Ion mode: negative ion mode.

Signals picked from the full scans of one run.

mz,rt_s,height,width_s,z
234.824,930,2.4e1,6,-
925.261,930,2.0e1,5,-
512.623,930,7.1e0,3,-
531.129,931,1.2e1,4,-
711.498,931,1.1e1,5,-
290.783,931,1.0e1,5,-
127.933,931,8.1e0,8,-
114.936,931,4.5e1,11,-
485.279,932,2.2e1,4,-
407.267,932,1.2e1,5,-
627.447,932,2.8e1,4,-
174.871,932,2.7e1,4,-
465.335,932,1.7e1,4,-
222.837,932,6.1e0,7,-
714.183,933,1.6e1,9,-
141.928,933,1.3e1,5,-
297.788,933,1.0e1,5,-
201.855,934,2.4e1,5,-
406.282,935,3.1e1,5,-
217.854,935,1.9e1,7,-
184.870,936,2.8e1,8,-
135.903,936,1.4e1,5,-
837.499,936,9.6e0,5,-
136.894,936,4.3e1,4,-
201.861,936,3.1e1,6,-
167.876,936,1.2e1,4,-
118.927,937,2.7e1,3,-
144.924,937,4.4e1,3,-
406.277,937,3.3e1,6,-
197.859,937,2.1e1,4,-
198.867,937,1.5e1,10,-
102.944,937,1.5e1,3,-
276.788,938,1.6e1,4,-
299.785,938,1.5e1,5,-
283.799,938,1.4e1,2,-
101.935,938,3.7e1,5,-
306.760,938,1.6e1,7,-
425.281,938,1.3e1,4,-
126.931,938,1.2e1,3,-
699.518,939,1.4e1,4,-
392.697,939,1.1e1,5,-
236.822,940,1.6e1,3,-
465.338,940,2.0e1,9,-
210.822,940,1.7e1,3,-
599.390,940,1.4e1,9,-
322.780,940,6.1e0,4,-
492.117,941,1.3e1,3,-
214.869,941,1.1e1,3,-
407.266,941,9.8e0,5,-
118.932,941,2.3e1,26,-
208.830,941,2.0e1,8,-
481.338,941,1.1e1,3,-
412.695,941,8.1e0,4,-
120.905,941,6.1e0,2,-
274.792,942,2.9e1,3,-
260.797,942,1.0e1,4,-
807.423,942,6.3e0,3,-
145.929,942,1.8e1,3,-
141.928,942,1.2e1,4,-
487.638,943,1.3e1,5,-
421.216,943,6.1e0,3,-
183.858,943,1.6e1,10,-
481.347,943,1.6e1,5,-
236.828,944,9.1e0,4,-
210.835,944,1.4e1,3,-
123.907,945,1.5e1,9,-
708.484,945,1.1e1,4,-
1002.290,945,6.1e0,4,-
101.931,945,4.0e1,4,-
174.869,945,2.5e1,11,-
476.189,945,1.1e1,5,-
234.822,946,2.8e1,7,-
306.757,946,1.3e1,3,-
471.324,946,1.1e1,6,-
406.686,946,1.0e1,4,-
218.825,946,2.1e1,8,-
272.793,947,2.4e1,7,-
144.925,947,3.8e1,24,-
707.471,947,2.6e1,7,-
201.861,947,2.6e1,4,-
145.930,948,9.1e0,3,-
144.927,949,3.5e1,5,-
263.170,949,2.1e1,4,-
509.353,949,1.7e1,3,-
407.273,949,1.4e1,3,-
926.240,949,1.4e1,7,-
408.674,949,1.2e1,6,-
176.864,950,1.0e1,7,-
409.282,950,2.5e1,4,-
234.830,950,2.2e1,3,-
406.273,951,3.4e1,6,-
201.857,951,2.9e1,7,-
197.864,951,1.3e1,6,-
125.931,951,3.4e1,10,-
356.170,951,2.8e1,5,-
274.788,951,2.0e1,4,-
208.831,951,2.0e1,4,-
759.622,951,1.1e1,2,-
172.867,951,9.1e0,10,-
485.294,952,3.2e1,7,-
